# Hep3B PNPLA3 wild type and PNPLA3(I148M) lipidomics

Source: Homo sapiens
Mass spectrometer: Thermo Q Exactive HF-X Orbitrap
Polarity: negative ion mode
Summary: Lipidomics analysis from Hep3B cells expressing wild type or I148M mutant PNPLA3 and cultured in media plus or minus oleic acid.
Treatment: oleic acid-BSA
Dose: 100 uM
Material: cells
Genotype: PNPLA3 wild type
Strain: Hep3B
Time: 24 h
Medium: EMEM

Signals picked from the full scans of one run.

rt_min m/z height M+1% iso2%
3.78 384.9352 1.9e5 - -
3.78 368.9614 5.6e4 - -
3.79 303.2329 1.7e5 22 -
3.81 443.2625 7.9e4 - -
3.82 271.0159 1.6e5 - -
3.82 375.2752 7.0e4 27 -
3.89 694.4304 6.0e4 - -
3.91 344.9790 5.3e4 - -
3.94 285.2071 3.8e4 - -
3.96 299.9189 7.3e4 - -
3.96 513.2852 4.8e4 - -
3.96 280.9829 4.6e4 - -
3.96 766.3067 4.6e4 - -
3.97 636.3494 3.2e5 - -
3.97 704.3373 1.0e5 - -
3.97 214.4491 8.3e4 - -
3.97 407.1684 6.4e4 - -
3.97 568.6136 5.4e4 - -
3.97 632.3933 4.1e4 - -
3.99 720.4462 8.1e4 - -
3.99 1091.7253 7.9e4 56 -
3.99 283.2645 7.6e4 - -
3.99 698.3200 5.5e4 - -
3.99 834.2943 4.7e4 - -
3.99 572.3320 3.9e4 - -
3.99 239.0922 3.9e4 - -
3.99 840.3117 3.7e4 - -
4.00 772.3242 5.0e4 - -
4.00 902.2818 4.1e4 - -
4.02 637.3528 1.0e5 - -
4.02 568.1198 5.0e4 - -
4.02 564.4330 4.9e4 - -
4.03 293.1758 1.5e5 - -
4.03 429.2826 1.3e5 - -
4.03 473.2823 9.5e4 32 -
4.03 719.5646 9.1e4 - -
4.03 207.0883 6.4e4 - -
4.03 500.2072 4.4e4 - -
4.03 221.1543 4.3e4 - -
4.03 315.2539 3.9e4 - -
4.05 391.2621 1.3e5 - -
4.05 455.2820 1.1e5 - -
4.05 279.2328 9.1e4 - -
4.05 616.2839 6.0e4 - -
4.05 393.2590 4.7e4 - -
4.05 1003.6737 4.1e4 - -
4.06 548.2970 1.6e5 23 -
4.06 264.9343 6.3e4 - -
4.06 610.2670 4.4e4 - -
4.06 333.0951 3.8e4 - -
4.08 214.4517 6.0e4 - -
4.08 534.3561 5.5e4 - -
4.11 348.9539 5.2e4 - -
4.16 210.9687 5.7e4 - -
4.34 828.4059 4.4e4 53 -
4.54 582.3778 6.9e4 36 -
4.70 552.3672 7.6e4 38 -
4.80 464.3144 2.1e5 28 -
4.92 554.3827 7.7e4 36 -
4.92 466.3303 5.4e4 28 -
4.94 582.3777 1.4e5 - -
4.94 299.2590 4.9e4 19 -
4.95 222.8778 4.4e4 - -
4.98 583.3808 5.1e4 - -
5.17 635.4163 7.8e4 37 -
5.23 400.1555 5.0e4 - -
5.26 214.4469 5.3e4 - -
5.27 355.1581 1.2e5 - -
5.29 255.2327 1.7e5 20 -
5.32 329.2331 4.1e4 - -
5.32 686.8388 3.9e4 - -
5.34 248.9724 1.8e5 - -
5.34 210.8835 8.7e4 - -
5.34 203.0596 5.6e4 - -
5.34 598.8545 4.5e4 - -
5.34 274.9766 4.1e4 - -
5.37 857.5959 4.0e4 - -
5.37 302.8309 3.9e4 - -
5.38 862.5943 7.4e4 - -
5.38 250.9644 6.9e4 - -
5.38 758.5879 6.5e4 - -
5.38 344.9788 5.4e4 - -
5.38 830.5949 4.3e4 - -
5.38 466.8989 4.1e4 - -
5.38 277.1445 3.9e4 - -
5.40 473.2823 2.0e5 - -
5.40 300.9747 8.6e4 - -
5.40 759.5906 6.3e4 - -
5.40 400.9089 5.1e4 - -
5.40 791.6136 4.4e4 - -
5.40 227.9815 4.2e4 - -
5.40 746.6446 4.1e4 - -
5.41 839.6185 2.2e5 - -
5.41 550.8638 7.1e4 - -
5.41 226.9653 6.4e4 - -
5.41 462.8796 6.2e4 - -
5.41 482.8762 5.7e4 - -
5.41 315.2537 4.3e4 - -
5.41 215.1285 4.0e4 - -
5.43 214.4499 1.1e5 - -
